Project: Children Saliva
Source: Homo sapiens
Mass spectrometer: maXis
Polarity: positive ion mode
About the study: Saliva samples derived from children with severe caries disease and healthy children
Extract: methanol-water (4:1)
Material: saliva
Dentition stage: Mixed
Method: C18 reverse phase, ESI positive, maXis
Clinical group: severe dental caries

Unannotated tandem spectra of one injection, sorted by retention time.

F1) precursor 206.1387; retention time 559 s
206.1365 / 100%
170.1194 / 25%
127.0962 / 21%

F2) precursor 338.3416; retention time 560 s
338.3386 / 100%
240.2314 / 11%
303.3076 / 10%
124.1066 / 9%
321.3122 / 9%
268.2607 / 9%
123.1159 / 7%
226.2132 / 7%
221.2286 / 5%
278.2819 / 3%

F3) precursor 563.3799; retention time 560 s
120.9963 / 100%
289.1828 / 27%
102.9844 / 16%
561.4557 / 11%
167.1780 / 8%
169.1944 / 7%
563.3796 / 7%
542.4502 / 7%
167.2041 / 6%
310.3134 / 5%

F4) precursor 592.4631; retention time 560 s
310.3095 / 100%
592.4555 / 58%
289.1844 / 40%
120.9960 / 40%
327.3475 / 34%
311.3122 / 17%
309.3218 / 12%
115.0749 / 12%
190.0737 / 11%
529.8989 / 11%

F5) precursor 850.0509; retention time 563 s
807.9971 / 100%
850.0488 / 27%
809.0029 / 10%
428.0559 / 10%
675.9770 / 10%
101.0669 / 10%
165.1662 / 10%
155.1264 / 9%
809.9937 / 8%
320.9208 / 8%

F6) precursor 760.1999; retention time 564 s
760.2004 / 100%
239.0036 / 71%
299.0646 / 70%
281.0491 / 62%
371.1011 / 57%
355.0694 / 57%
356.0735 / 52%
225.0399 / 39%
447.1149 / 31%
223.0613 / 31%

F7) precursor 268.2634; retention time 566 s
268.2608 / 100%
266.2981 / 16%
85.0967 / 13%
158.1527 / 11%
209.2273 / 4%

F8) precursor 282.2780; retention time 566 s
282.2749 / 100%
107.0862 / 14%
240.2743 / 13%
157.0878 / 6%

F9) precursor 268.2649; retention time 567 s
268.2660 / 100%
126.1383 / 17%
95.0826 / 11%
101.0232 / 4%

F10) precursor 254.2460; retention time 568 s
254.2496 / 100%
212.2371 / 35%
83.0847 / 30%
236.2439 / 26%
213.2430 / 23%
211.0704 / 22%
226.0807 / 18%
128.1393 / 16%
236.9299 / 4%
239.0386 / 4%

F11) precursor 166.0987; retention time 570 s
166.0965 / 100%
165.1158 / 43%
165.1421 / 24%
166.1621 / 20%

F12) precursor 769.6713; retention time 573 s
769.6750 / 100%
194.9956 / 10%
197.0082 / 8%
178.9982 / 6%
228.9990 / 5%
767.7132 / 5%
267.0898 / 4%
630.9601 / 4%
180.9819 / 4%
200.9865 / 4%

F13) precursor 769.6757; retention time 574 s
769.6713 / 100%
194.9942 / 8%
196.9740 / 5%
435.2728 / 4%
229.0077 / 4%
164.9889 / 4%
214.0073 / 4%
214.9828 / 4%
180.9884 / 3%
210.9925 / 3%

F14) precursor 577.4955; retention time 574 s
577.5004 / 100%
517.4749 / 67%
518.4824 / 38%
574.5256 / 28%
517.5124 / 27%
575.4754 / 26%
515.4656 / 25%
279.1190 / 25%
380.3499 / 25%
277.2585 / 24%

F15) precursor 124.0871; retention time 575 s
124.0876 / 100%
105.9553 / 2%

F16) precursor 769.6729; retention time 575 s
769.6773 / 100%
194.9931 / 21%
212.9999 / 14%
164.9845 / 14%
178.9961 / 13%
231.0177 / 12%
210.9913 / 10%
180.9840 / 10%
767.6190 / 8%
165.9856 / 7%

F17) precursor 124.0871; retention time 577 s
124.0865 / 100%
105.9551 / 5%

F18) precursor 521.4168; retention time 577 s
521.4172 / 100%
323.2552 / 3%
501.5272 / 3%
305.9695 / 2%
355.2240 / 2%
353.2383 / 2%
362.9253 / 2%
270.8235 / 2%
519.3515 / 1%
515.0334 / 1%

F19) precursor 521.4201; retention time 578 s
521.4181 / 100%
149.0441 / 11%
336.1595 / 10%
505.5302 / 9%
419.0391 / 8%
427.4314 / 6%
101.0986 / 6%
519.3965 / 6%
298.3423 / 6%
358.9818 / 5%

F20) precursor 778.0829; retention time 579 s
778.0809 / 100%
101.0712 / 71%
239.0043 / 54%
693.9889 / 51%
246.9134 / 44%
297.9292 / 42%
97.0626 / 42%
736.0278 / 34%
367.2075 / 34%
541.9987 / 31%

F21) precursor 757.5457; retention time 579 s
239.0047 / 100%
757.5516 / 68%
255.0011 / 66%
425.2156 / 46%
240.0073 / 45%
754.5990 / 41%
323.0901 / 37%
678.5015 / 32%
407.1967 / 28%
509.2919 / 26%

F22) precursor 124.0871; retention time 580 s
124.0871 / 100%
123.9649 / 16%
123.1336 / 3%
123.0940 / 2%

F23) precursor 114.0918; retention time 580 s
114.0925 / 100%
114.0749 / 16%
113.0771 / 9%
113.9342 / 3%

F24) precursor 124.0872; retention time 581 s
124.0864 / 100%
105.9505 / 2%

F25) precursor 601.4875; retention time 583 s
601.4890 / 100%
180.9806 / 32%
220.0254 / 24%
104.9974 / 22%
599.4584 / 19%
197.1616 / 17%
197.0119 / 17%
211.9942 / 16%
540.4211 / 16%
598.5213 / 15%

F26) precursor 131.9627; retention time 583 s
121.9669 / 100%
131.9629 / 32%
122.9721 / 8%
122.2047 / 2%

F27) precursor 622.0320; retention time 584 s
622.0287 / 100%
252.9286 / 18%
254.9246 / 15%
328.0090 / 13%
115.0448 / 12%
540.0139 / 9%
495.4769 / 9%
455.9836 / 8%
555.2194 / 7%
329.9653 / 7%

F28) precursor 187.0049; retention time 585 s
187.0032 / 100%
163.9881 / 89%
174.9883 / 39%
104.9994 / 24%
173.9831 / 24%
146.9603 / 18%
163.9576 / 14%
182.9857 / 13%
162.9860 / 5%

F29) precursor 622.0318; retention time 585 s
622.0275 / 100%
289.9445 / 19%
331.9534 / 9%
539.9999 / 9%
548.2986 / 8%
393.9674 / 8%
351.9515 / 8%
477.9775 / 7%
605.5934 / 5%
603.4915 / 3%

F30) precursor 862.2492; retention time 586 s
862.2532 / 100%
859.3170 / 35%
225.1850 / 31%
843.5321 / 26%
269.9667 / 26%
355.0666 / 24%
842.4431 / 24%
198.1808 / 23%
281.0462 / 18%
359.0348 / 18%

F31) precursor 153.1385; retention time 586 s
153.1374 / 100%
152.1174 / 22%
153.2137 / 4%
153.2374 / 3%

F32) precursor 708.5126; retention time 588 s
708.5117 / 100%
495.2675 / 79%
663.4549 / 65%
607.3943 / 61%
551.3300 / 55%
439.1997 / 51%
608.3981 / 40%
383.1410 / 39%
664.4581 / 34%
496.2675 / 32%

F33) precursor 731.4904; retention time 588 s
731.4941 / 100%
686.4405 / 32%
687.4421 / 27%
551.3312 / 21%
439.1963 / 20%
663.4453 / 16%
728.4517 / 11%
664.4485 / 9%
607.4081 / 7%
607.3652 / 7%

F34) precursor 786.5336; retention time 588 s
124.0870 / 100%
663.4555 / 48%
125.0830 / 31%
664.4560 / 25%
495.2678 / 24%
607.3931 / 18%
123.0909 / 17%
551.3293 / 14%
439.1987 / 11%
786.5366 / 10%

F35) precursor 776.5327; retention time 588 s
663.4522 / 100%
551.3251 / 62%
113.0696 / 56%
495.2651 / 50%
607.3898 / 42%
664.4520 / 41%
111.0879 / 38%
439.2090 / 28%
114.0947 / 24%
383.1448 / 20%

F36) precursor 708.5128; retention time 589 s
708.5082 / 100%
663.4565 / 91%
495.2651 / 81%
551.3289 / 75%
607.3889 / 67%
439.2029 / 49%
664.4594 / 42%
608.3951 / 37%
383.1412 / 33%
496.2708 / 31%

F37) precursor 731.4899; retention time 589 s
731.4930 / 100%
687.4474 / 26%
686.4444 / 21%
688.4401 / 15%
664.4695 / 11%
663.4488 / 10%
551.3344 / 8%
439.2019 / 8%
495.2634 / 8%
727.4592 / 5%

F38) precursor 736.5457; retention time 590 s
736.5392 / 100%
663.4599 / 62%
664.4570 / 32%
495.2697 / 28%
496.2686 / 25%
440.2056 / 21%
303.1124 / 21%
732.4930 / 19%
139.1112 / 19%
607.4080 / 18%

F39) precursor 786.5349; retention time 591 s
124.0878 / 100%
663.4532 / 37%
125.0831 / 26%
495.2657 / 18%
123.0931 / 17%
664.4581 / 15%
786.5336 / 11%
607.3960 / 10%
439.2083 / 9%
551.3248 / 7%

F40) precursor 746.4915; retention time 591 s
663.4531 / 100%
83.0597 / 73%
439.2015 / 51%
495.2636 / 37%
664.4651 / 35%
496.2740 / 33%
607.3928 / 32%
551.3271 / 31%
552.3371 / 30%
327.0836 / 20%

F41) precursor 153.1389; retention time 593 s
153.1396 / 100%
153.1943 / 10%
152.0769 / 8%
152.1164 / 6%

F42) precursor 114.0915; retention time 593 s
114.0911 / 100%
113.0772 / 12%
114.1141 / 6%

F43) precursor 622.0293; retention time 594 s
622.0319 / 100%
381.9638 / 14%
274.9358 / 10%
417.9492 / 10%
475.9992 / 9%
579.3593 / 9%
269.9361 / 9%
268.9810 / 7%
267.9406 / 7%
353.9526 / 6%

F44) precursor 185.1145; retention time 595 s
185.1152 / 100%
139.9868 / 12%
179.9888 / 11%
143.0821 / 10%
173.9810 / 9%
161.9749 / 9%

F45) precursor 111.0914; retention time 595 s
111.0919 / 100%
100.9513 / 12%
82.9380 / 5%

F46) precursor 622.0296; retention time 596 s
622.0272 / 100%
167.9385 / 13%
491.2057 / 12%
540.0105 / 11%
619.4437 / 11%
619.3628 / 11%
336.9438 / 11%
245.9417 / 10%
618.4275 / 9%
512.4837 / 9%

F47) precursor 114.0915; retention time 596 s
114.0899 / 100%
113.0716 / 45%
114.0334 / 11%
113.1097 / 9%

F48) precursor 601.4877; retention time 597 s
601.4833 / 100%
178.9947 / 37%
196.9866 / 28%
267.0843 / 26%
251.0846 / 22%
409.3218 / 22%
102.9829 / 20%
216.1364 / 19%
283.0774 / 18%
181.0023 / 16%

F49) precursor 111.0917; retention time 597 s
111.0919 / 100%
110.0713 / 28%
111.0648 / 3%
111.4075 / 2%
111.3545 / 1%

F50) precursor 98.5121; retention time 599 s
87.0047 / 100%
77.9990 / 30%
88.0028 / 22%
90.9471 / 19%
96.0112 / 17%
90.0070 / 13%
97.0087 / 12%
94.0126 / 9%
89.0012 / 7%

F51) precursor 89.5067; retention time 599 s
87.0041 / 100%
77.9989 / 24%
88.0038 / 9%
82.9996 / 5%
78.9981 / 4%
86.0036 / 2%
87.0283 / 1%
74.9983 / 1%

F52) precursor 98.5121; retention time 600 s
87.0042 / 100%
96.0097 / 34%
77.9993 / 28%
88.0044 / 12%
82.9961 / 10%
97.0100 / 9%
90.9474 / 7%
78.9963 / 6%
92.9460 / 4%
92.0004 / 3%

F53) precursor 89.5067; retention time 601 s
87.0039 / 100%
77.9978 / 22%
82.9963 / 8%
86.0084 / 3%
88.0052 / 2%
81.9382 / 1%
78.9971 / 1%

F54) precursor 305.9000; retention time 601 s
276.8991 / 100%
281.8757 / 88%
217.8614 / 69%
253.8748 / 66%
258.8864 / 59%
235.8750 / 59%
246.8677 / 54%
282.8833 / 50%
264.8690 / 48%
263.8670 / 34%
